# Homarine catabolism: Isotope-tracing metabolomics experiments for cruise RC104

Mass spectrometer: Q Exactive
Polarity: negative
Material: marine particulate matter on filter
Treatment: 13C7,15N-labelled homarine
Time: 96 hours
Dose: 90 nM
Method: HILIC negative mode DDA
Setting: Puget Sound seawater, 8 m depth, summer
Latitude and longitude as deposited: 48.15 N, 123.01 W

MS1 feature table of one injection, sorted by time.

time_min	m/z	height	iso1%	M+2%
16.39	135.0297	1.9e4	-	-
16.39	154.0863	1.4e4	-	-
16.44	214.9330	3.5e4	-	-
16.46	151.0502	1.9e4	-	-
16.46	200.0933	1.8e4	-	-
16.46	194.9392	1.8e4	-	-
16.47	136.9484	4.3e4	-	-
16.47	177.0772	3.6e4	-	-
16.47	108.0383	1.8e4	-	-
16.47	176.9410	1.4e4	-	-
16.50	171.0666	7.1e4	-	-
16.50	212.1322	2.8e4	-	-
16.50	135.0664	2.4e4	-	-
16.50	165.0183	2.2e4	-	-
16.50	203.0929	1.6e4	-	-
16.52	196.9276	1.4e4	-	-
16.54	270.8962	1.4e4	-	-
16.57	212.0939	8.8e4	-	-
16.57	61.0165	7.1e4	-	-
16.57	157.0509	6.1e4	-	-
16.57	65.9972	4.7e4	-	-
16.57	209.0086	3.9e4	-	-
16.57	139.0502	3.3e4	-	-
16.57	166.0612	2.8e4	-	-
16.57	198.9553	2.8e4	-	-
16.57	174.0663	2.4e4	-	-
16.57	104.0241	2.3e4	-	-
16.57	201.0773	2.1e4	-	-
16.57	84.0190	2.0e4	-	-
16.57	158.0461	1.6e4	-	-
16.59	110.0347	9.2e4	-	-
16.59	133.0508	8.7e4	-	-
16.59	97.0394	8.0e4	-	-
16.59	108.0190	6.0e4	-	-
16.59	194.9297	3.6e4	-	-
16.59	172.0618	3.3e4	-	-
16.59	152.0454	3.3e4	-	-
16.59	173.0824	3.1e4	-	-
16.59	134.0712	3.1e4	-	-
16.59	108.0554	2.8e4	-	-
16.59	146.0348	2.8e4	-	-
16.59	98.0346	2.6e4	-	-
16.59	110.0428	2.5e4	-	-
16.59	245.9133	1.8e4	-	-
16.59	188.0569	1.6e4	-	-
16.59	194.9050	1.6e4	-	-
16.59	115.0500	1.5e4	-	-
16.59	122.0710	1.4e4	-	-
16.59	185.0825	1.3e4	-	-
16.60	100.9843	1.1e5	-	-
16.60	212.0547	9.2e4	-	-
16.60	125.0344	6.6e4	-	-
16.60	186.0776	6.0e4	-	-
16.60	66.0084	5.6e4	-	-
16.60	211.2790	5.6e4	-	-
16.60	149.0457	5.6e4	-	-
16.60	212.8741	5.5e4	-	-
16.60	202.0727	3.6e4	-	-
16.60	212.1307	3.3e4	-	-
16.60	61.0361	3.2e4	-	-
16.60	76.9867	3.2e4	-	-
16.60	127.0501	2.9e4	-	-
16.60	94.0033	2.9e4	-	-
16.60	112.0391	2.4e4	-	-
16.60	216.0883	2.4e4	-	-
16.60	135.0299	2.3e4	-	-
16.60	161.0823	2.1e4	-	-
16.60	162.0775	1.9e4	-	-
16.60	94.0397	1.9e4	-	-
16.60	228.0882	1.7e4	-	-
16.60	149.0538	1.7e4	-	-
16.63	61.0254	2.3e4	-	-
16.65	117.9274	1.9e4	-	-
16.65	212.1227	1.7e4	-	-
16.65	253.9021	1.5e4	-	-
16.65	160.9532	1.3e4	-	-
16.67	150.9583	4.0e4	-	-
16.67	92.0321	2.1e4	-	-
16.67	174.0775	2.0e4	-	-
16.67	157.0100	1.4e4	-	-
16.67	61.0085	1.3e4	-	-
16.67	169.0509	1.3e4	-	-
16.69	61.0167	1.0e5	-	-
16.69	230.9667	2.0e4	-	-
16.69	131.0814	1.4e4	-	-
16.69	192.9092	1.4e4	-	-
16.71	61.0007	1.0e5	-	-
16.71	211.9117	3.6e4	-	-
16.71	194.9297	3.5e4	-	-
16.71	212.1324	2.8e4	-	-
16.73	141.0002	7.4e4	-	-
16.73	212.0172	3.3e4	-	-
16.73	137.0457	2.1e4	-	-
16.73	264.9427	1.6e4	-	-
16.73	157.0107	1.5e4	-	-
16.75	117.0908	1.4e4	-	-
16.77	121.0507	9.8e4	-	-
16.77	150.0662	8.3e4	-	-
16.77	124.0504	8.1e4	-	-
16.77	111.0551	7.4e4	-	-
16.77	162.0662	7.4e4	-	-
16.77	61.1149	5.7e4	-	-
16.77	138.0661	5.6e4	-	-
16.77	90.0084	4.5e4	-	-
16.77	189.0773	3.9e4	-	-
16.77	137.0345	3.6e4	-	-
16.77	144.0555	3.4e4	-	-
16.77	164.0455	3.2e4	-	-
16.77	150.0298	2.8e4	-	-
16.77	135.0552	2.7e4	-	-
16.77	138.9364	2.7e4	-	-
16.77	165.0772	2.2e4	-	-
16.77	178.0613	2.1e4	-	-
16.77	156.0556	2.1e4	-	-
16.77	110.0234	2.1e4	-	-
16.77	193.0723	1.7e4	-	-
16.77	183.0667	1.7e4	-	-
16.77	146.0542	1.7e4	-	-
16.77	184.0621	1.7e4	-	-
16.77	203.0929	1.5e4	-	-
16.77	123.0300	1.4e4	-	-
16.80	130.0399	1.1e5	-	-
16.80	131.0351	1.0e5	-	-
16.80	121.0395	6.6e4	-	-
16.80	175.0616	5.7e4	-	-
16.80	111.0187	5.6e4	-	-
16.80	149.9616	4.1e4	-	-
16.80	187.0617	4.0e4	-	-
16.80	96.0077	3.8e4	-	-
16.80	161.0459	3.0e4	-	-
16.80	198.0779	2.5e4	-	-
16.80	69.0081	2.3e4	-	-
16.80	135.0301	2.1e4	-	-
16.80	160.0618	2.0e4	-	-
16.80	67.0288	1.8e4	-	-
16.80	147.0301	1.7e4	-	-
16.80	176.0457	1.6e4	-	-
16.80	191.0566	1.5e4	-	-
16.80	141.0294	1.4e4	-	-
16.80	142.0400	1.3e4	-	-
16.82	274.9214	1.4e4	-	-
16.84	61.0255	2.1e4	-	-
16.86	293.1757	1.6e4	-	-
16.88	210.9168	1.5e4	-	-
16.88	96.9835	1.4e4	-	-
16.88	61.0032	1.3e4	-	-
16.92	212.8764	1.5e4	-	-
16.96	121.0282	4.0e4	-	-
16.98	61.1149	6.9e4	-	-
17.01	61.0166	6.8e4	-	-
17.03	131.0350	8.2e4	-	-
17.03	161.0459	2.5e4	-	-
17.03	258.9438	2.0e4	-	-
17.03	84.0271	1.6e4	-	-
17.05	212.1306	3.4e4	-	-
17.05	212.2367	3.1e4	-	-
17.05	130.0861	1.4e4	-	-
17.07	212.0254	1.7e4	65	-
17.07	193.9722	1.6e4	-	-
17.11	131.0350	5.2e4	-	-
17.11	91.0387	1.3e4	-	-
17.15	61.0169	5.7e4	-	-
17.15	302.0271	1.6e4	-	-
17.15	125.8988	1.5e4	-	-
17.15	338.8956	1.4e4	-	-
17.17	125.8979	2.0e4	-	-
17.17	87.0186	1.8e4	-	-
17.19	145.0508	9.2e4	-	-
17.19	132.0191	1.6e4	-	-
17.22	200.9529	1.3e4	-	-
17.24	61.0162	3.8e4	-	-
17.24	356.8937	1.4e4	-	-
17.26	61.0165	5.4e4	-	-
17.26	194.9296	2.7e4	-	-
17.26	157.0102	1.8e4	-	-
17.26	137.9396	1.7e4	-	-
17.26	194.9392	1.4e4	-	-
17.26	160.9532	1.3e4	-	-
17.26	61.0258	1.3e4	-	-
17.28	61.1149	8.3e4	-	-
17.28	211.2789	4.2e4	-	-
17.28	136.9484	4.0e4	-	-
17.28	121.0282	3.3e4	-	-
17.28	220.9159	2.2e4	-	-
17.28	227.0573	1.8e4	-	-
17.30	94.0033	1.8e4	-	-
17.32	131.0350	4.1e4	-	-
17.32	61.9979	3.2e4	-	-
17.32	146.0236	2.0e4	-	-
17.34	241.9227	1.8e4	-	-
17.36	61.0170	9.2e4	-	-
17.36	212.1231	1.7e4	-	-
17.36	298.9030	1.5e4	-	-
17.40	61.0006	1.1e5	-	-
17.40	257.9470	1.4e4	-	-
17.44	61.1148	6.7e4	-	-
17.44	92.9742	1.8e4	-	-
17.46	94.0284	3.3e4	-	-
17.46	161.0459	3.2e4	-	-
17.46	166.0612	2.5e4	-	-
17.46	174.0775	1.6e4	-	-
17.46	191.0565	1.5e4	-	-
17.46	96.9835	1.4e4	-	-
17.48	61.0167	7.4e4	-	-
17.48	160.9483	1.4e4	-	-
17.50	98.9654	1.0e5	-	-
17.50	302.0234	2.3e4	-	-
17.50	132.8666	1.9e4	-	-
17.50	138.9364	1.9e4	-	-
17.50	160.0618	1.7e4	-	-
17.50	201.0772	1.3e4	-	-
17.56	158.0461	1.7e4	-	-
17.56	179.0564	1.6e4	-	-
17.56	118.0033	1.5e4	-	-
17.56	151.0613	1.4e4	-	-
17.59	131.0351	8.5e4	-	-
17.59	93.0080	5.0e4	-	-
17.59	144.0555	3.1e4	-	-
17.59	241.9228	1.7e4	-	-
17.59	157.0107	1.7e4	-	-
17.61	84.0271	2.0e4	-	-
17.61	212.2382	1.8e4	-	-
17.61	174.0663	1.7e4	-	-
17.61	107.0367	1.7e4	-	-
17.61	95.0601	1.3e4	-	-
17.63	61.1150	9.0e4	-	-
17.63	211.2788	4.9e4	-	-
17.65	121.0282	3.5e4	-	-
17.65	157.0107	1.8e4	-	-
17.65	262.9012	1.6e4	-	-
17.65	193.0723	1.6e4	-	-
17.67	145.0508	1.1e5	-	-
17.67	61.0170	8.2e4	-	-
17.67	133.0588	2.2e4	-	-
17.67	249.9117	1.3e4	-	-
17.69	212.0167	3.4e4	-	-
17.69	208.9491	3.3e4	-	-
17.71	71.0125	1.7e4	-	-
17.71	284.2674	1.6e4	-	-
17.71	306.8994	1.3e4	-	-
17.73	131.0351	7.8e4	-	-
17.73	137.0457	1.6e4	-	-
17.75	203.9282	1.8e4	-	-
17.78	211.2787	4.0e4	-	-
17.78	155.9992	1.9e4	-	-
17.80	212.2365	4.4e4	-	-
17.80	211.9113	3.8e4	-	-
17.80	121.0282	3.3e4	-	-
17.82	212.0172	3.6e4	-	-
17.84	187.0616	3.4e4	-	-
17.84	149.0345	1.7e4	-	-
17.84	61.0138	1.7e4	-	-
17.84	193.9723	1.3e4	-	-
17.86	98.9655	9.7e4	-	-
17.86	61.1153	2.4e4	-	-
17.86	157.0104	1.8e4	-	-
17.86	212.1226	1.7e4	-	-
17.86	114.0547	1.7e4	-	-
17.86	158.9553	1.5e4	-	-
17.86	225.0886	1.3e4	-	-
17.88	284.2672	1.5e4	-	-
17.92	211.2788	4.6e4	-	-
17.92	274.9089	1.8e4	-	-
17.94	131.0350	9.4e4	-	-
17.94	118.0398	7.4e4	-	-
17.94	146.0712	3.9e4	-	-
17.94	161.0821	3.1e4	-	-
17.94	134.9598	2.7e4	-	-
17.94	135.0663	2.4e4	-	-
17.94	174.0663	2.0e4	-	-
17.94	151.0614	1.7e4	-	-
17.94	201.0773	1.6e4	-	-
17.94	132.0191	1.6e4	-	-
17.94	63.9912	1.4e4	-	-
17.94	172.9160	1.3e4	-	-
17.96	107.0237	8.8e4	-	-
17.96	110.0347	8.2e4	-	-
17.96	137.0344	4.5e4	-	-
17.96	138.0660	4.1e4	-	-
17.96	189.0773	3.6e4	-	-
17.96	127.0500	3.0e4	-	-
17.96	84.0189	2.4e4	-	-
17.96	216.0883	2.2e4	-	-
17.96	98.0346	1.8e4	-	-
17.96	212.0257	1.7e4	-	-
17.96	193.0722	1.6e4	-	-
17.96	184.0619	1.6e4	-	-
17.98	211.9121	4.7e4	-	-
17.98	150.9583	4.6e4	-	-
17.98	76.9867	3.0e4	-	-
17.98	154.0610	1.7e4	-	-
18.01	176.9410	1.6e4	-	-
18.03	103.0136	1.6e4	-	-
18.03	293.1757	1.5e4	-	-
18.05	121.0282	3.3e4	-	-
18.05	282.8975	1.5e4	-	-
18.05	210.9168	1.4e4	-	-
18.07	262.9012	1.6e4	-	-
18.13	131.0351	1.0e5	-	-
18.13	98.9655	9.7e4	-	-
18.13	141.0002	7.3e4	-	-
18.13	65.9972	5.1e4	-	-
18.13	118.0034	1.7e4	-	-
18.13	245.9134	1.6e4	-	-
18.15	61.1148	6.3e4	-	-
18.17	338.8955	1.4e4	-	-
18.19	212.0257	1.8e4	-	-
18.19	261.9126	1.5e4	-	-
18.19	271.9003	1.4e4	-	-
18.22	227.0572	1.3e4	-	-
18.22	174.0775	1.3e4	-	-
18.24	212.0173	3.9e4	-	-
18.24	92.9742	1.8e4	-	-
18.24	90.9322	1.5e4	-	-
18.24	185.0824	1.4e4	-	-
18.28	131.0350	6.5e4	-	-
18.28	121.0281	4.2e4	-	-
18.28	61.0360	3.5e4	-	-
18.30	76.9867	2.5e4	-	-
18.30	115.0500	1.8e4	-	-
18.33	61.1150	9.5e4	-	-
18.33	211.2790	4.2e4	-	-
18.33	112.9842	2.2e4	-	-
18.33	210.0776	1.7e4	-	-
18.33	200.9529	1.3e4	-	-
18.34	94.9125	3.6e4	-	-
18.34	257.9470	1.5e4	-	-
18.39	125.8988	1.5e4	-	-
18.41	131.0351	1.0e5	-	-
18.41	140.0454	3.6e4	-	-
18.41	135.0300	2.5e4	-	-
18.41	178.0612	2.4e4	-	-
18.41	262.9013	2.1e4	-	-
18.41	191.0932	2.0e4	-	-
18.41	132.0191	1.9e4	-	-
18.41	147.0301	1.7e4	-	-
18.41	95.0601	1.7e4	-	-
18.41	115.0136	1.5e4	-	-
18.41	129.0293	1.5e4	-	-
18.41	107.0366	1.5e4	-	-
18.41	137.0538	1.4e4	-	-
18.41	146.0541	1.4e4	-	-
18.43	199.1695	1.8e4	-	-
18.43	61.0036	1.6e4	-	-
18.47	95.9788	6.4e4	-	-
18.50	66.0084	5.4e4	-	-
18.50	193.0723	1.9e4	-	-
18.50	94.0397	1.5e4	-	-
18.52	131.0351	8.8e4	-	-
18.52	145.0971	3.9e4	-	-
18.52	156.0556	1.8e4	-	-
18.52	117.0446	1.4e4	-	-
18.52	157.0101	1.3e4	-	-
18.52	172.9160	1.3e4	-	-
18.54	212.1231	1.7e4	-	-
18.54	92.9585	1.3e4	-	-
18.56	212.1313	3.2e4	-	-
18.56	184.0620	1.8e4	-	-
18.56	188.0567	1.4e4	-	-
18.56	228.0883	1.3e4	-	-
18.58	98.9546	9.1e4	-	-
18.58	118.9407	5.9e4	-	-
18.58	152.9165	5.5e4	-	-
18.58	121.0282	3.4e4	-	-
18.58	176.9317	2.1e4	-	-
18.58	132.8666	1.9e4	-	-
18.62	61.1150	8.8e4	-	-
18.62	274.9216	1.6e4	-	-
18.62	356.8937	1.5e4	-	-
18.65	212.0255	1.6e4	-	-
18.65	283.8797	1.5e4	-	-
18.65	241.9227	1.5e4	-	-
18.67	254.9124	1.5e4	-	-
18.69	157.0101	1.7e4	-	-
18.71	61.0167	1.1e5	-	-
18.71	61.0169	7.6e4	-	-
18.71	211.9122	4.7e4	-	-
18.73	280.9052	3.0e4	-	-
18.73	248.9728	1.3e4	-	-
18.74	180.9571	5.2e4	-	-
18.74	212.0169	3.2e4	-	-
18.74	121.0282	2.9e4	-	-
18.77	61.0166	9.1e4	-	-
18.77	142.9619	2.8e4	-	-
18.77	71.0125	1.4e4	-	-
18.79	61.0007	9.3e4	-	-
18.79	119.0238	4.7e4	-	-
18.79	135.0300	2.7e4	-	-
18.79	161.0822	2.4e4	-	-
18.79	132.0191	2.1e4	-	-
18.79	200.0933	2.0e4	-	-
18.79	76.0027	1.7e4	-	-
18.79	164.0819	1.7e4	-	-
18.79	205.0725	1.6e4	-	-
18.79	115.0289	1.4e4	-	-
18.79	210.9169	1.3e4	-	-
18.81	187.0616	3.7e4	-	-
18.81	172.0618	2.9e4	-	-
18.81	123.0187	2.8e4	-	-
18.81	160.0618	2.2e4	-	-
